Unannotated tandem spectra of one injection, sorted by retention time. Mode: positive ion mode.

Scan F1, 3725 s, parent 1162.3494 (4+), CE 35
30-100%: 1435.6256, 1385.6635, 1350.0410, 1349.2831, 973.2944 | 5-30%: 1628.3147, 1627.2876, 1543.7428, 1542.9746, 1487.1740, 1486.0809, 1485.2584, 1437.1670, 1436.4000, 1386.4803, 1350.9390, 1150.6990, 974.1381, 949.7303, 938.2228, 937.3929, 923.7151, 923.0056, 916.5040, 887.7206, 886.7683, 873.2523, 837.3032, 828.3990, 780.4035, 773.5903, 695.3702 | 0-5%: 1115.7760, 838.0118, 830.9166, 771.2754

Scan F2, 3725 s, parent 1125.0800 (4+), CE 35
30-100%: 1536.0215, 1535.3634, 1534.7502 | 5-30%: 1592.1259, 1485.5758, 1427.9352, 1379.0692, 1236.4939, 1105.4802, 1080.2107, 1063.6799, 1023.9219, 920.0380, 714.7770, 713.7839, 705.1779, 699.8564, 656.5828, 648.2083, 643.1159, 606.8562, 600.5295, 591.4877, 534.5194 | 0-5%: 1379.7502, 1320.5414, 1100.7512, 991.9771, 863.7632, 723.4210, 623.4122, 613.0432, 599.8237, 543.2573, 531.6337, 467.0192

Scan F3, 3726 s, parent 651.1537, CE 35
30-100%: 519.1586, 271.0498 | 5-30%: 618.2219, 433.1439 | 0-5%: 633.3172, 632.3438, 619.3349, 565.2619, 475.1290

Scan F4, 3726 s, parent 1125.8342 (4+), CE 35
30-100%: 1536.5472, 1535.7623, 1024.2683, 714.4179 | 5-30%: 1593.8181, 1537.5228, 1427.9406, 1426.7767, 1380.5707, 1379.6624, 1062.0830, 1024.9741, 705.3859, 658.0373, 657.1218, 648.2568 | 0-5%: 1593.0398, 1534.7699, 1503.9381, 1486.7948, 1429.8204, 1428.8944, 1369.9105, 1193.5367, 1063.0248, 1025.6467, 870.7118, 763.2011, 746.0062, 713.4234, 700.3412, 600.3414, 599.6750, 591.3729, 543.2738

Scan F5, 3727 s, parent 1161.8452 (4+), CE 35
30-100%: 1485.0488, 1435.4377, 1385.9584, 1385.0948, 1349.6539, 1348.7865, 936.7800, 836.9003 | 5-30%: 1777.5153, 1691.7922, 1543.1328, 1542.2349, 1485.7493, 1436.5554, 1386.8456, 1207.3783, 973.6646, 972.9188, 964.1479, 937.8419, 928.0743, 927.4563, 923.5165, 922.9122, 915.8060, 887.1550, 886.1179, 877.4452, 838.0411, 830.2041, 816.1756, 780.5647, 769.9457, 722.8108, 630.4868, 454.2136

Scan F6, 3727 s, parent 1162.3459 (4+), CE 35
30-100%: 1486.0416, 1435.7035, 1386.0144, 1350.5555, 1349.7794, 1349.1721, 973.7070, 972.8936, 937.7704, 887.3975 | 5-30%: 1693.5691, 1692.6604, 1628.0710, 1600.2074, 1543.6010, 1542.8043, 1485.2928, 1437.0458, 1436.3699, 1386.9918, 1385.1887, 974.6849, 964.8429, 936.8975, 923.2383, 916.3979, 888.1748, 880.2029, 838.2186, 837.2299, 830.5948, 828.7900, 780.4478, 771.9254, 723.3624, 630.4889

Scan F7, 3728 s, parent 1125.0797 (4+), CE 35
30-100%: 1535.2028, 1534.4999, 1379.0946 | 5-30%: 1592.4833, 1591.8453, 1568.0853, 1536.0021, 1429.3091, 1427.8522, 1062.0927, 1023.9902, 999.8420, 870.5522, 869.6956, 813.3821, 714.4655, 713.2370, 712.2423, 657.2335, 656.2045, 648.6489, 528.4178 | 0-5%: 1957.3748, 1425.8539, 1236.4985, 1200.7043, 1179.4967, 1100.0586, 1098.7446, 1048.4536, 763.1332, 713.8448, 658.0238, 643.7169, 586.1851, 506.9200

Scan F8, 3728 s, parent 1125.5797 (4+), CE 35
30-100%: 1536.4598, 1535.7650, 1024.4407 | 5-30%: 1592.8267, 1534.7367, 1427.9467, 1427.0824, 1380.5973, 1379.3340, 1062.4218, 870.3694, 714.5023, 713.8765, 657.0140, 600.6252 | 0-5%: 1650.4877, 1591.6726, 1537.1943, 1486.3068, 1426.0839, 1379.9769, 1313.6675, 1313.0325, 1027.4557, 1025.2605, 805.7083, 746.6017, 705.7257, 658.0476, 648.6012, 542.7737

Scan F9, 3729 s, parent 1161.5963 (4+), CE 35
30-100%: 1434.6604, 1384.8378, 1349.4669, 1348.5719, 973.2050, 936.6482 | 5-30%: 1626.3893, 1599.2094, 1542.1758, 1485.1755, 1435.7797, 1385.8053, 1374.6936, 1373.2473, 1350.1285, 1300.6399, 1134.2242, 1062.5542, 1058.0464, 972.0231, 937.6017, 923.0573, 916.7008, 910.3728, 887.4009, 886.4807, 878.8701, 866.4972, 836.7729, 830.4823, 820.9318, 780.4463, 779.1718, 771.2896, 665.8146, 634.0767

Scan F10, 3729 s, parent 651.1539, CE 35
30-100%: 519.1615, 271.0957 | 5-30%: 618.1723, 565.2246, 433.2073 | 0-5%: 633.4083, 475.2339, 403.2380

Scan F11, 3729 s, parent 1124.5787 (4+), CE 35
30-100%: 1535.3627, 1534.5900, 1533.6976, 1103.0061, 1039.7842 | 5-30%: 1590.8768, 1536.1495, 1426.0226, 1379.6021, 1378.1509, 1237.1500, 1177.9888, 1165.7472, 1159.4692, 1142.3983, 1106.9156, 1092.3889, 1086.8356, 1023.9436, 992.4014, 990.2991, 967.8600, 906.1973, 891.8175, 879.3148, 844.1964, 780.3583, 713.9951, 679.2937, 668.9278, 667.3429, 600.0808, 597.3502, 595.4075, 584.2814, 353.2191

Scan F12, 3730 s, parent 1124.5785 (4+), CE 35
30-100%: 1535.6212, 1534.7809 | 5-30%: 1592.5607, 1536.3322, 1427.9298, 1061.9529, 1024.8856, 1024.2422, 1023.5914, 1012.1023, 870.1498, 714.1104, 713.3134, 705.8393, 657.9443, 656.8298, 600.6167, 599.6488 | 0-5%: 1649.5262, 1540.5529, 1502.3615, 1445.8866, 1378.1152, 1312.5878, 1083.7283, 922.2896, 880.7659, 861.6785, 792.4229, 696.3279, 659.4296, 635.6777, 605.3468, 521.5583, 484.6295, 324.2430

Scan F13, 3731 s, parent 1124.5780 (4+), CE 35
30-100%: 1536.7349, 1536.0511, 1535.3644, 714.2272 | 5-30%: 1593.4410, 1592.6799, 1427.9506, 1426.8529, 1379.7010, 1378.7722, 1062.0286, 1024.7296, 1024.1099, 704.9554, 657.6456, 656.8470, 599.8605 | 0-5%: 1537.5980, 1487.5535, 1429.9896, 1429.1390, 1380.6010, 1313.6145, 1085.7407, 1001.7336, 870.5154, 715.3197, 713.1909, 705.7361, 700.0649, 697.1960, 677.8640, 648.4714, 643.2056, 600.4833, 591.2208

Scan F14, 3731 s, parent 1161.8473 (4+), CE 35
30-100%: 1485.1323, 1385.6478, 1349.9456, 1349.1322, 973.8625, 972.8651 | 5-30%: 1691.9845, 1627.6620, 1542.5243, 1541.6095, 1534.6169, 1486.1198, 1435.9484, 1435.0216, 1386.4662, 1384.7211, 1350.6547, 971.9652, 964.2531, 949.0664, 937.8556, 936.6136, 928.1090, 922.7786, 916.6219, 887.2992, 886.3755, 836.6718, 827.3369, 781.1040, 780.1604 | 0-5%: 1351.4625, 1340.5389, 800.9367, 771.0546, 742.3955

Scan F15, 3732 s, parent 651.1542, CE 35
30-100%: 519.1996, 271.0972 | 5-30%: 618.3199, 565.1987 | 0-5%: 633.3376, 632.2532, 475.2206, 433.1589

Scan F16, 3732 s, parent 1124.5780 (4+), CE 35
30-100%: 1534.5460, 1533.4370, 1024.1265, 880.3412, 714.5997 | 5-30%: 1591.6610, 1535.3688, 1486.2413, 1424.4388, 1423.7412, 1379.8199, 1377.8345, 1108.0276, 1106.3254, 1062.8894, 1062.2079, 1057.3752, 992.2468, 971.9763, 846.2906, 807.4084, 761.5762, 727.5716, 716.3663, 713.6219, 623.3063, 600.1876, 589.3576, 546.7302, 373.1544 | 0-5%: 1648.2222, 1046.8779, 1011.3447, 990.7562, 667.7512, 666.1523

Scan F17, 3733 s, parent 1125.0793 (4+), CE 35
30-100%: 1535.5739, 1534.7920, 1023.8982 | 5-30%: 1537.7163, 1428.6018, 1427.7626, 1425.4347, 1416.7866, 1380.7958, 1379.9774, 1378.8517, 1378.2506, 1298.0879, 1201.4924, 1198.8191, 999.2354, 746.6215, 714.0018, 658.0037, 657.0316, 656.3458, 600.4572, 592.2485 | 0-5%: 1545.0552, 1277.6793, 1107.5433, 1062.1790, 994.8054, 983.5378, 852.4298, 809.5641, 706.4457, 704.7461, 642.1183, 581.9167, 343.2106

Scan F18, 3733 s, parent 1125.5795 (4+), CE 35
30-100%: 1536.2031, 1535.2667 | 5-30%: 1593.4568, 1592.6890, 1537.2006, 1428.0912, 1426.7799, 1380.3495, 1379.6713, 1024.4417, 1023.8383, 870.7068, 714.4924, 713.5654, 705.0803, 657.1795, 600.1151 | 0-5%: 1650.0691, 1503.9528, 1429.9169, 1429.0117, 1379.0480, 1312.6376, 1201.5674, 1085.7184, 1062.4946, 1048.4243, 1025.1514, 656.0916, 648.2147, 643.7942, 600.9299, 590.9641

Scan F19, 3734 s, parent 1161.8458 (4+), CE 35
30-100%: 1435.5927, 1385.4899, 1349.9703, 1349.1250, 937.1621 | 5-30%: 1692.1008, 1627.0223, 1599.3905, 1542.7245, 1541.7211, 1485.7163, 1484.8506, 1436.4493, 1434.7761, 1384.3837, 1350.9425, 1084.0706, 973.5854, 972.6809, 923.3646, 916.8813, 887.7252, 886.9137, 880.3624, 837.3925, 831.7207, 828.5698, 780.1418 | 0-5%: 1434.0172, 879.3712, 873.0977, 866.5203, 859.3082, 773.1198, 757.4404, 722.6851

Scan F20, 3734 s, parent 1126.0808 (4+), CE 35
30-100%: 1536.5475 | 5-30%: 1535.4117, 1380.5834, 1379.7250, 1024.8728, 715.1067, 714.2750, 657.5985 | 0-5%: 1593.2771, 1430.0851, 1428.9512, 1427.9109, 1062.3356, 870.4288, 705.6080, 656.6499, 648.1509, 600.2897

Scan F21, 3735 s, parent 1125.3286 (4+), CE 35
30-100%: 1535.5933 | 5-30%: 1536.6708, 1534.3981, 1380.7828, 1024.6406, 1024.0076, 714.1429, 713.2588, 656.9751 | 0-5%: 1650.1210, 1593.2162, 1427.7229, 1426.8033, 1425.7778, 1379.3988, 1313.6460, 1202.1787, 1106.3933, 1083.9658, 1062.2263, 1048.3123, 977.2979, 868.6318, 715.1980, 657.6949, 648.1923, 600.0426, 590.6903, 534.0115, 527.3817

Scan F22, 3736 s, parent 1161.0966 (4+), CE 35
30-100%: 1485.5795, 1435.2052, 1385.2960, 1350.0341, 1349.2091, 937.1825 | 5-30%: 1692.0061, 1599.3597, 1543.0995, 1542.1359, 1484.3190, 1436.3038, 1434.1813, 1386.0914, 1384.2343, 1348.3253, 1134.5499, 973.5645, 972.6947, 964.8073, 963.7921, 949.6312, 927.9257, 916.4581, 888.0312, 887.2135, 878.2006, 873.3773, 837.5487, 836.7559, 830.4976, 781.0358, 779.7916, 770.5683 | 0-5%: 1376.0353, 922.6733

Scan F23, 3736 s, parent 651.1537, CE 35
30-100%: 519.2258, 271.1061 | 5-30%: 565.2531, 433.0381 | 0-5%: 633.3386, 632.6413, 618.3648, 475.1183

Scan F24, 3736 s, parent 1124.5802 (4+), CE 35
30-100%: 1535.0278, 1534.1699, 1485.7230, 1024.4365, 818.6517, 712.9258, 524.2624 | 5-30%: 1535.7640, 1428.6428, 1424.8594, 1379.4596, 1378.3345, 1311.8802, 1249.3000, 1236.8301, 1185.1649, 1152.6166, 1096.1401, 1061.6929, 1050.3965, 999.8422, 999.2336, 992.5264, 867.5753, 816.0751, 783.1206, 778.0791, 766.8998, 763.0371, 723.5997, 714.4746, 713.6534, 599.8121, 585.6250, 542.6368, 533.9645

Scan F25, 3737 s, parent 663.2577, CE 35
30-100%: 631.2722 | 5-30%: 630.1805, 539.2094, 507.3033 | 0-5%: 645.1323, 613.3461, 587.3571, 493.3433

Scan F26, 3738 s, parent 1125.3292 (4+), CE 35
30-100%: 1536.1307, 1535.2612 | 5-30%: 1426.5511, 1379.6415, 1379.0040, 1062.2621, 1048.2864, 1024.2655, 714.9991, 714.0605, 713.1470, 704.5450, 657.7495, 656.8242, 600.2240 | 0-5%: 1649.2382, 1592.3770, 1427.7820, 1393.5201, 1380.6954, 1378.3055, 1312.8486, 1199.5665, 1039.6205, 1037.7651, 1012.9915, 917.9181, 870.2994, 810.7925, 746.3073, 705.4788, 700.2019, 648.4502, 542.7432

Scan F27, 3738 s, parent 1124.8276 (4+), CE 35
30-100%: 1535.3195, 1534.3917, 1023.3441 | 5-30%: 1977.7391, 1673.0189, 1649.7177, 1568.6893, 1537.6647, 1427.6971, 1426.6655, 1424.6487, 1379.4329, 1378.2831, 1086.8235, 1062.0519, 1061.2852, 813.6289, 747.3175, 714.5009, 713.6577, 704.6696, 691.6279, 676.3248, 599.8885, 590.7327, 520.3260, 454.7350 | 0-5%: 1106.2139, 1080.5996, 1024.2003, 992.2375, 822.5269, 598.7885, 536.0624, 519.4269, 485.4775

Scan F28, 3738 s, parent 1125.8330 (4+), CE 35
30-100%: 1536.6241, 1535.8392 | 5-30%: 1427.9144, 1380.0990, 1379.2428, 1062.5430, 1024.5577, 714.4382, 657.1848 | 0-5%: 1593.6140, 1592.9021, 1569.0514, 1537.8195, 1429.9395, 1428.9226, 1426.7850, 1381.0332, 870.9677, 870.1552, 715.3715, 705.9029, 705.2687, 658.0210, 648.3734, 643.2769, 600.2439

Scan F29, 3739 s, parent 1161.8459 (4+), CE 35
30-100%: 1485.1880, 1435.3741, 1385.6229, 1349.5858, 1348.8392, 973.2747, 937.4121, 886.8158 | 5-30%: 1693.2201, 1542.7209, 1541.8756, 1486.0739, 1484.4025, 1436.0745, 1434.5953, 1386.8285, 1384.8384, 1350.8038, 1314.9467, 1149.8025, 972.3181, 964.6541, 936.2579, 916.2495, 879.0520, 870.4025, 837.5746, 836.6466, 829.5914, 780.7264, 780.0440 | 0-5%: 1266.3475, 1206.6912, 1150.5161, 1005.8047, 877.5078

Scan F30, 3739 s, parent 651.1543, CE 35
30-100%: 519.1447, 271.0939 | 5-30%: 565.1258, 433.1816 | 0-5%: 633.3464, 618.3311, 475.2371

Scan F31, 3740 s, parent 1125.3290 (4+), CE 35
30-100%: 1535.9935, 1535.2599 | 5-30%: 1536.6270, 1429.1593, 1379.7898, 1379.1533, 1024.1825, 870.3502, 714.1793, 713.1567, 705.0139, 657.3027 | 0-5%: 1593.0332, 1485.5682, 1427.8143, 1427.0382, 1425.6774, 1312.8318, 1199.4484, 1062.7905, 1062.0714, 1056.7764, 1000.8271, 953.7416, 902.9995, 860.7716, 813.4053, 746.3512, 704.3507, 658.2080, 656.5706, 648.4800, 600.2390, 599.5709, 581.7969, 542.8505

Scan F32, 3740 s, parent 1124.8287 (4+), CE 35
30-100%: 1535.3121, 1534.5502, 1023.7471, 713.5428 | 5-30%: 1591.7836, 1536.4725, 1503.0055, 1379.0345, 1378.0938, 1314.0327, 1311.6576, 1235.9476, 1062.7654, 1057.1335, 1048.4326, 1013.1014, 878.9147, 870.3221, 869.2870, 762.6770, 748.7090, 736.4290, 714.3516, 703.6793, 647.1218, 599.5422, 533.4003 | 0-5%: 1683.2379, 1427.0468, 1426.0353, 1424.0586, 938.2372, 705.4537, 661.9557, 598.8387, 527.1932

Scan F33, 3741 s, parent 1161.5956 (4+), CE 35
30-100%: 1435.1071, 1385.1552, 1349.5811, 1348.6519, 973.2279, 937.1772 | 5-30%: 1541.9377, 1500.3842, 1486.1862, 1485.0526, 1484.2739, 1433.9650, 1386.3859, 1384.0520, 1350.6625, 1314.9651, 964.5376, 934.7587, 928.7483, 923.3381, 916.2540, 915.2629, 914.0242, 887.8145, 886.9154, 878.3521, 877.6781, 873.1293, 869.0422, 836.8951, 827.9033, 780.3533, 695.5857, 665.8961, 651.7559, 387.5328

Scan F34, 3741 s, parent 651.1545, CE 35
30-100%: 519.2380, 271.1562 | 5-30%: 565.1805, 433.0942 | 0-5%: 633.3929, 632.3997, 618.3198, 475.2719, 403.2100

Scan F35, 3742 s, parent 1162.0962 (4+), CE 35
30-100%: 1485.5900, 1436.1937, 1350.4276, 1349.6112, 973.6414, 937.3716 | 5-30%: 1627.4818, 1599.9836, 1543.2640, 1542.5038, 1486.4336, 1435.3121, 1386.5256, 1385.8832, 1385.1622, 1348.8907, 972.8245, 938.1860, 936.4689, 923.5083, 916.3633, 915.4888, 887.8031, 886.9427, 837.5065, 836.6886, 780.5667, 779.7673, 695.6181 | 0-5%: 880.0505, 859.4568, 838.2054, 828.5980, 827.7361, 770.9952, 723.2817

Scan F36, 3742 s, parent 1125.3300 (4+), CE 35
30-100%: 1535.9476, 1535.1498 | 5-30%: 1592.2928, 1380.3896, 1379.2360, 1024.0460, 714.5029, 713.7693, 657.4159, 647.9170 | 0-5%: 1593.1786, 1569.0468, 1536.7986, 1486.6119, 1426.0453, 1312.6918, 1201.6492, 1068.0801, 1062.4861, 871.0469, 869.8898, 812.8386, 796.4808, 715.3553, 705.5988, 704.8398, 700.7306, 696.4742, 680.9444, 656.1934, 648.6603, 643.1105, 600.3593, 590.9510, 542.9285, 459.1545

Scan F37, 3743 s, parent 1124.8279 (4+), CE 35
30-100%: 1535.0878, 1534.1392 | 5-30%: 1590.4955, 1535.9767, 1427.3153, 1426.1605, 1413.0559, 1378.6523, 1160.3448, 1106.5787, 1023.3530, 969.7142, 934.1620, 912.2880, 870.1770, 735.9643, 714.3998, 713.3560, 695.4998, 657.5961, 656.8728, 655.9777, 600.3171, 560.7920 | 0-5%: 1093.4666, 1086.8850, 1080.4294, 1066.8030, 1033.9475, 1024.3053, 992.6990, 881.1749, 869.4017, 690.7609, 587.4846, 509.3410

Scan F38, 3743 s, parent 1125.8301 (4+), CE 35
30-100%: 1536.6028, 1535.7524, 714.2249 | 5-30%: 1592.8928, 1428.9384, 1427.8242, 1380.1161, 1379.2800, 1025.1392, 1024.3767, 714.9893, 657.0847 | 0-5%: 1593.6952, 1537.8593, 1503.7042, 1430.8668, 1427.0386, 1381.0229, 1313.8724, 1312.9019, 1063.0818, 1062.3209, 870.7229, 869.9698, 746.4636, 705.4607, 657.9426, 648.5081, 600.3318, 591.5852, 543.1862

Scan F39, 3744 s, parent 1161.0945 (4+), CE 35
30-100%: 1485.5182, 1435.6033, 1434.6906, 1385.7960, 1350.5576, 1349.8639, 1349.1328, 973.0894 | 5-30%: 1543.5120, 1542.4993, 1386.5591, 1384.7838, 1316.2367, 974.1692, 972.1266, 937.9690, 937.0227, 936.0769, 923.1359, 916.4170, 915.8044, 901.4734, 888.1235, 887.5154, 886.8610, 880.4789, 879.4385, 877.9823, 837.8031, 836.3374, 830.4912, 827.9822, 780.3904 | 0-5%: 948.8817, 836.9677, 705.7936

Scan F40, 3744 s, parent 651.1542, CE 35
30-100%: 519.1367, 271.1684 | 5-30%: 565.1796, 433.1688 | 0-5%: 633.2731, 618.2338, 475.2206, 403.1747

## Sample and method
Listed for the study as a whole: Petroselinum crispum, blank sample
MS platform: LTQ-FT (Thermo Fisher Scientific)
This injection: tissue: shoot; organism: Petroselinum crispum; treatment: cultivation shelf grown, 15N labeled; cultivar: Paramount
Project: LC-MS analysis of parsley
